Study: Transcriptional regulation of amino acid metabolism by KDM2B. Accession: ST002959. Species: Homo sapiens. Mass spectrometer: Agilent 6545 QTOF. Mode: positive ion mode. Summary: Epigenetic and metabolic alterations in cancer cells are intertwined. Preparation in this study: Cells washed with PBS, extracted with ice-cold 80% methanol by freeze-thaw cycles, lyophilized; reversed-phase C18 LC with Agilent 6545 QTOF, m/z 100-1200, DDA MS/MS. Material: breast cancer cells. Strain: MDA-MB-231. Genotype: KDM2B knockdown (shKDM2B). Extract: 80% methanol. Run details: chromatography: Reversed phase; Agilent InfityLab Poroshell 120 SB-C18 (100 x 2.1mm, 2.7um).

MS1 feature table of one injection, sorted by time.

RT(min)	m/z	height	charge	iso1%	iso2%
15.98	163.132	2.4e5	-	-	-
15.98	358.294	2.4e5	-	-	-
15.99	256.226	1.3e6	-	-	-
15.99	270.242	4.8e5	-	-	-
15.99	359.258	3.3e5	-	-	-
15.99	470.368	3.0e5	-	-	-
15.99	385.133	2.6e5	-	-	-
15.99	237.184	1.8e5	-	-	-
16.00	233.189	3.3e5	-	-	-
16.01	302.232	1.3e6	1	15	-
16.01	280.210	3.7e5	-	-	-
16.01	395.399	2.9e5	-	-	-
16.01	346.258	2.6e5	-	-	-
16.01	211.169	2.1e5	-	-	-
16.01	193.195	1.8e5	-	-	-
16.03	339.263	1.0e6	1	21	12
16.03	350.340	6.4e5	1	25	-
16.03	389.111	5.3e5	1	37	-
16.03	304.247	5.0e5	-	-	-
16.03	135.080	4.9e5	-	-	-
16.03	406.137	2.7e5	-	-	-
16.03	514.394	2.7e5	-	-	-
16.03	136.061	2.6e5	-	-	-
16.03	531.407	2.6e5	-	-	-
16.03	334.221	2.1e5	-	-	-
16.03	331.302	1.6e5	-	-	-
16.04	117.091	2.7e5	-	-	-
16.04	101.060	2.3e5	-	-	-
16.04	373.376	2.2e5	-	-	-
16.04	287.221	2.1e5	-	-	-
16.04	301.236	1.8e5	-	-	-
16.05	156.952	3.1e5	-	-	-
16.05	130.963	2.9e5	-	-	-
16.06	297.289	9.8e5	1	17	-
16.06	281.247	5.9e5	1	27	-
16.06	313.273	5.2e5	-	-	-
16.07	303.206	8.1e5	-	-	-
16.07	299.258	7.5e5	-	-	-
16.07	344.315	3.3e5	-	-	-
16.07	270.315	2.0e5	-	-	-
16.08	219.047	6.4e5	-	-	-
16.08	346.331	5.1e5	-	-	-
16.08	327.007	3.9e5	-	-	-
16.08	273.205	3.1e5	-	-	-
16.10	330.262	3.6e5	-	-	-
16.10	236.200	3.0e5	-	-	-
16.11	441.132	9.3e5	1	31	-
16.11	136.112	3.2e5	-	-	-
16.11	362.289	2.9e5	-	-	-
16.11	298.310	1.9e5	-	-	-
16.11	197.153	1.7e5	-	-	-
16.11	602.446	1.7e5	-	-	-
16.11	201.006	1.7e5	-	-	-
16.13	267.242	1.0e6	-	-	-
16.13	290.268	8.2e5	-	-	-
16.13	273.242	2.8e5	-	-	-
16.13	374.290	1.8e5	-	-	-
16.13	423.273	1.6e5	-	-	-
16.14	299.305	1.4e6	1	19	-
16.14	237.221	3.3e5	-	-	-
16.15	107.049	1.2e6	-	-	-
16.16	341.182	9.6e5	-	-	-
16.16	364.258	5.6e5	-	-	-
16.16	377.263	1.9e5	-	-	-
16.16	346.258	1.8e5	-	-	-
16.16	349.200	1.7e5	-	-	-
16.16	366.226	1.6e5	-	-	-
16.16	383.127	1.6e5	-	-	-
16.18	395.403	3.6e5	-	-	-
16.18	390.284	2.6e5	-	-	-
16.18	373.257	2.6e5	-	-	-
16.18	209.189	2.0e5	-	-	-
16.19	253.215	1.3e6	1	25	-
16.19	278.174	5.7e5	-	-	-
16.19	257.210	5.1e5	-	-	-
16.19	402.374	2.4e5	-	-	-
16.19	353.221	1.5e5	-	-	-
16.20	154.955	1.1e6	-	-	-
16.20	303.230	2.4e5	-	-	-
16.20	163.132	2.2e5	-	-	-
16.20	432.450	1.9e5	-	-	-
16.21	298.273	1.0e6	-	-	-
16.21	306.263	2.5e5	-	-	-
16.21	411.122	1.9e5	-	-	-
16.22	241.226	5.1e5	-	-	-
16.22	937.856	3.0e5	-	-	-
16.22	564.427	2.7e5	-	-	-
16.22	117.102	2.6e5	-	-	-
16.22	290.159	2.2e5	-	-	-
16.22	139.111	1.7e5	-	-	-
16.23	429.112	5.5e5	-	-	-
16.25	348.252	4.5e5	1	35	-
16.25	136.061	2.8e5	-	-	-
16.25	287.239	1.5e5	-	-	-
16.26	402.357	4.3e5	-	-	-
16.26	257.246	3.0e5	-	-	-
16.26	130.987	2.7e5	-	-	-
16.26	374.344	1.5e5	-	-	-
16.27	439.432	2.0e5	-	-	-
16.28	273.205	3.6e5	-	-	-
16.28	160.990	1.5e5	-	-	-
16.29	153.005	2.2e5	-	-	-
16.29	553.443	1.7e5	-	-	-
16.31	111.117	1.0e6	-	-	-
16.31	339.336	8.9e5	1	34	-
16.31	235.205	6.3e5	-	-	-
16.31	369.125	5.4e5	1	30	-
16.31	386.152	2.0e5	-	-	-
16.31	90.092	1.7e5	-	-	-
16.31	207.210	1.6e5	-	-	-
16.33	287.221	1.2e6	-	-	-
16.33	519.142	5.3e5	1	34	-
16.33	130.963	2.8e5	-	-	-
16.33	169.133	2.2e5	-	-	-
16.33	356.315	1.9e5	-	-	-
16.33	317.287	1.6e5	-	-	-
16.34	353.351	6.3e5	-	-	-
16.34	468.307	2.7e5	-	-	-
16.35	118.123	3.3e5	-	-	-
16.36	200.945	2.3e5	-	-	-
16.36	348.274	1.9e5	-	-	-
16.38	214.216	7.3e5	-	-	-
16.38	307.190	4.8e5	-	-	-
16.38	235.169	4.0e5	-	-	-
16.38	308.279	2.2e5	-	-	-
16.40	276.216	2.6e5	-	-	-
16.40	459.395	1.9e5	-	-	-
16.40	331.248	1.6e5	-	-	-
16.41	334.310	2.0e5	-	-	-
16.42	359.315	1.9e5	-	-	-
16.42	356.278	1.8e5	-	-	-
16.43	384.346	7.8e5	-	-	-
16.43	352.304	4.5e5	-	-	-
16.43	317.210	2.3e5	-	-	-
16.44	532.474	2.9e5	-	-	-
16.44	200.945	2.5e5	-	-	-
16.44	393.226	1.8e5	-	-	-
16.44	410.253	1.6e5	-	-	-
16.45	258.242	7.4e5	-	-	-
16.45	403.231	6.1e5	-	-	-
16.45	312.325	5.9e5	-	-	-
16.45	310.913	5.4e5	-	-	-
16.45	211.180	2.2e5	-	-	-
16.46	297.241	1.1e6	-	-	-
16.46	314.268	6.6e5	-	-	-
16.46	295.226	5.7e5	-	-	-
16.46	311.257	4.4e5	-	-	-
16.46	136.112	3.0e5	-	-	-
16.46	268.246	2.0e5	-	-	-
16.46	342.300	2.0e5	-	-	-
16.46	400.306	1.9e5	-	-	-
16.48	396.331	8.2e5	1	25	-
16.48	199.180	8.1e5	-	-	-
16.48	330.262	5.9e5	-	-	-
16.48	256.226	3.3e5	-	-	-
16.48	678.694	1.9e5	1	60	-
16.49	235.205	1.0e6	1	19	-
16.49	293.208	3.0e5	-	-	-
16.49	217.194	2.0e5	-	-	-
16.49	197.153	1.5e5	-	-	-
16.50	257.210	3.7e5	-	-	-
16.51	133.079	8.6e5	-	-	-
16.51	301.215	2.3e5	-	-	-
16.51	139.111	1.7e5	-	-	-
16.51	485.122	1.7e5	-	-	-
16.52	302.268	8.9e5	1	17	-
16.52	440.357	8.3e5	-	-	-
16.52	263.236	5.1e5	1	19	-
16.53	328.214	3.7e5	-	-	-
16.53	348.274	1.7e5	-	-	-
16.55	309.325	3.9e5	-	-	-
16.55	136.061	3.4e5	-	-	-
16.55	193.158	3.0e5	-	-	-
16.55	488.358	2.2e5	-	-	-
16.56	484.384	6.4e5	1	29	-
16.56	198.185	4.6e5	-	-	-
16.56	373.366	2.7e5	-	-	-
16.56	300.289	2.4e5	-	-	-
16.56	399.346	2.0e5	-	-	-
16.56	227.211	2.0e5	-	-	-
16.56	237.077	1.7e5	-	-	-
16.56	81.070	1.7e5	-	-	-
16.56	381.373	1.6e5	-	-	-
16.57	226.179	1.2e6	-	-	-
16.57	440.408	1.0e6	-	-	-
16.57	780.726	8.0e5	1	56	23
16.57	386.326	4.0e5	-	-	-
16.57	211.169	3.3e5	-	-	-
16.57	572.485	2.8e5	1	51	-
16.57	293.174	2.4e5	-	-	-
16.57	181.158	2.1e5	-	-	-
16.57	331.302	2.1e5	-	-	-
16.57	167.106	1.9e5	-	-	-
16.57	408.309	1.9e5	-	-	-
16.58	255.231	1.3e6	-	-	-
16.58	242.211	1.2e6	-	-	-
16.58	243.195	8.7e5	-	-	-
16.58	209.153	5.8e5	-	-	-
16.58	95.086	5.4e5	-	-	-
16.58	528.410	4.8e5	1	27	-
16.58	339.205	4.7e5	1	32	-
16.58	259.190	3.7e5	-	-	-
16.58	173.132	3.1e5	-	-	-
16.58	432.387	3.0e5	-	-	-
16.58	130.963	2.9e5	-	-	-
16.58	163.147	2.2e5	-	-	-
16.58	468.308	2.1e5	-	-	-
16.58	369.299	2.1e5	-	-	-
16.60	269.247	3.3e5	-	-	-
16.60	232.190	1.8e5	-	-	-
16.61	505.144	5.3e5	1	44	-
16.61	298.273	3.0e5	-	-	-
16.61	225.184	1.7e5	-	-	-
16.63	616.463	2.6e5	-	-	-
16.64	227.200	2.6e5	-	-	-
16.64	571.487	2.4e5	-	-	-
16.65	681.482	4.8e5	-	-	-
16.65	278.888	3.6e5	-	-	-
16.65	329.210	3.4e5	-	-	-
16.65	558.469	2.7e5	-	-	-
16.65	315.173	2.2e5	-	-	-
16.65	334.310	2.2e5	-	-	-
16.65	660.487	2.1e5	-	-	-
16.65	939.855	2.0e5	-	-	-
16.65	200.200	1.8e5	-	-	-
16.65	308.294	1.7e5	-	-	-
16.66	518.457	8.0e5	-	-	-
16.67	358.367	5.8e5	1	35	-
16.67	221.189	3.4e5	-	-	-
16.67	547.475	2.5e5	-	-	-
16.67	494.322	2.0e5	-	-	-
16.67	319.294	1.8e5	-	-	-
16.68	316.311	1.1e6	-	-	-
16.68	327.263	4.2e5	-	-	-
16.68	111.080	2.5e5	-	-	-
16.68	396.407	2.4e5	-	-	-
16.68	361.313	2.3e5	-	-	-
16.68	317.303	1.7e5	-	-	-
16.70	395.404	4.2e5	-	-	-
16.70	169.085	2.5e5	-	-	-
16.70	174.988	2.4e5	-	-	-
16.70	439.432	2.4e5	-	-	-
16.71	938.852	2.8e5	-	-	-
16.71	709.513	1.9e5	-	-	-
16.71	153.091	1.7e5	-	-	-
16.72	325.320	5.8e5	-	-	-
16.72	227.211	2.2e5	-	-	-
16.72	167.154	1.5e5	-	-	-
16.73	288.252	1.2e6	1	14	-
16.73	225.221	6.0e5	-	-	-
16.73	239.236	1.6e5	-	-	-
16.74	298.345	6.6e5	-	-	-
16.74	396.241	6.1e5	-	-	-
16.74	314.268	5.4e5	-	-	-
16.74	370.331	3.3e5	-	-	-
16.74	169.133	2.3e5	-	-	-
16.75	213.159	1.6e5	-	-	-
16.76	255.231	8.2e5	-	-	-
16.76	410.389	2.6e5	-	-	-
16.76	227.200	2.2e5	-	-	-
16.78	680.479	1.1e6	-	-	-
16.78	223.205	4.5e5	-	-	-
16.79	284.331	8.9e5	-	-	-
16.79	367.367	5.4e5	1	24	-
16.79	308.294	2.8e5	-	-	-
16.79	97.730	1.8e5	-	-	-
16.79	307.201	1.6e5	-	-	-
16.79	418.370	1.6e5	-	-	-
16.80	327.336	7.4e5	1	17	-
16.80	272.257	5.9e5	1	26	-
16.80	130.987	3.3e5	-	-	-
16.80	139.075	2.1e5	-	-	-
16.80	358.330	1.7e5	-	-	-
16.81	339.205	1.2e6	1	22	-
16.81	270.314	2.5e5	-	-	-
16.81	139.963	1.7e5	-	-	-
16.83	241.226	3.8e5	-	-	-
16.83	372.240	2.8e5	-	-	-
16.85	716.435	1.7e5	-	-	-
16.85	415.414	1.7e5	-	-	-
16.86	330.262	2.9e5	-	-	-
16.86	371.100	2.2e5	-	-	-
16.86	557.472	1.7e5	-	-	-
16.86	463.129	1.6e5	-	-	-
16.87	383.139	1.1e6	1	24	-
16.87	400.167	2.8e5	-	-	-
16.87	167.106	1.9e5	-	-	-
16.88	480.155	3.4e5	-	-	-
16.88	183.101	2.4e5	-	-	-
16.88	962.631	2.3e5	1	89	-
16.89	136.112	3.8e5	-	-	-
16.89	130.963	3.4e5	-	-	-
16.89	376.248	3.0e5	-	-	-
16.89	494.322	2.1e5	-	-	-
16.89	278.268	1.6e5	-	-	-
16.90	321.315	7.1e5	1	19	-
16.90	400.377	2.8e5	-	-	-
16.91	341.350	3.7e5	-	-	-
16.93	369.382	3.7e5	-	-	-
16.93	352.269	1.6e5	-	-	-
16.94	361.326	4.7e5	-	-	-
16.95	438.264	9.9e5	1	26	17
16.95	253.251	3.7e5	-	-	-
16.95	385.203	1.9e5	-	-	-
16.96	502.292	8.2e5	1	31	-
16.96	326.268	6.9e5	1	31	-
16.96	374.344	3.4e5	-	-	-
16.96	169.086	2.8e5	-	-	-
16.96	439.414	2.0e5	-	-	-
16.97	311.293	8.1e5	-	-	-
16.97	366.321	7.1e5	-	-	-
16.97	458.324	6.7e5	1	33	-
16.97	328.320	4.4e5	-	-	-
16.97	220.177	3.7e5	-	-	-
16.97	322.318	2.2e5	-	-	-
16.97	406.306	1.8e5	-	-	-
16.98	345.318	6.2e5	-	-	-
16.98	335.165	2.0e5	-	-	-
16.98	346.258	1.8e5	-	-	-
16.99	330.208	7.5e5	-	-	-
16.99	395.400	5.0e5	-	-	-
16.99	265.252	3.1e5	-	-	-
16.99	176.143	1.8e5	-	-	-
16.99	736.540	1.8e5	-	-	-
17.01	410.346	8.8e5	-	-	-
17.01	544.338	2.9e5	-	-	-
17.01	466.443	1.8e5	-	-	-
17.01	146.974	1.8e5	-	-	-
17.02	288.252	1.3e6	1	17	-
17.02	253.215	9.6e5	-	-	-
17.02	272.257	6.2e5	1	24	-
17.02	416.266	2.7e5	-	-	-
17.02	319.303	2.6e5	-	-	-
17.02	386.326	2.1e5	-	-	-
17.02	83.061	2.1e5	-	-	-
17.02	520.337	1.6e5	-	-	-
17.03	454.373	9.0e5	-	-	-
17.03	416.391	8.2e5	1	33	-
17.03	298.273	6.2e5	-	-	-
17.03	269.247	3.2e5	-	-	-
17.03	262.915	2.0e5	-	-	-
17.04	370.294	5.3e5	-	-	-
17.04	708.510	3.5e5	-	-	-
17.04	367.295	2.5e5	-	-	-
17.04	512.474	2.4e5	-	-	-
17.05	498.399	7.6e5	1	31	-
17.05	213.159	2.1e5	-	-	-
17.06	436.258	5.6e5	1	31	-
17.06	517.461	4.8e5	-	-	-
17.06	283.072	3.8e5	-	-	-
17.06	309.253	2.6e5	-	-	-
17.06	466.378	2.0e5	-	-	-
17.06	789.597	2.0e5	-	-	-
17.06	334.294	1.9e5	-	-	-
17.06	403.378	1.6e5	-	-	-
17.07	318.299	1.0e6	-	-	-
17.07	380.197	7.1e5	-	-	-
17.07	542.424	6.0e5	1	39	-
17.07	422.290	4.8e5	-	-	-
17.07	459.239	4.6e5	-	-	-
17.07	405.263	2.1e5	-	-	-
17.09	341.304	9.7e5	1	20	-
17.09	402.337	6.7e5	-	-	-
17.09	404.372	2.9e5	-	-	-
17.09	368.314	2.8e5	-	-	-
17.09	399.346	2.1e5	-	-	-
17.09	370.404	1.6e5	-	-	-
17.10	586.453	7.0e5	1	26	-
17.10	267.267	6.1e5	-	-	-
17.10	458.347	4.6e5	1	29	-
17.11	630.478	6.1e5	-	-	-
17.11	953.872	2.9e5	-	-	-
17.11	407.278	2.5e5	-	-	-
17.12	373.365	4.2e5	-	-	-
17.12	167.154	2.2e5	-	-	-
17.13	674.504	2.8e5	-	-	-
17.14	421.322	1.2e6	-	-	-
17.14	295.274	1.0e6	1	23	-
17.14	402.374	5.6e5	-	-	-
17.14	326.305	3.8e5	-	-	-
17.14	590.425	3.8e5	1	42	-
17.14	493.406	3.1e5	-	-	-
17.14	460.293	2.8e5	-	-	-
17.14	517.307	2.8e5	-	-	-
17.14	534.333	2.4e5	-	-	-
17.14	200.164	2.0e5	-	-	-
17.15	205.987	9.8e5	-	-	-
17.15	130.987	3.4e5	-	-	-
17.15	468.458	3.1e5	-	-	-
17.15	358.331	2.5e5	-	-	-
17.15	323.293	2.0e5	-	-	-
17.17	530.346	6.0e5	-	-	-
17.17	440.266	3.0e5	-	-	-
17.17	275.163	2.0e5	-	-	-
17.18	492.404	8.0e5	-	-	-
17.18	485.288	6.3e5	-	-	-
17.18	303.252	4.3e5	-	-	-
17.18	320.279	3.4e5	-	-	-
17.18	810.820	1.9e5	-	-	-
17.18	386.362	1.8e5	-	-	-
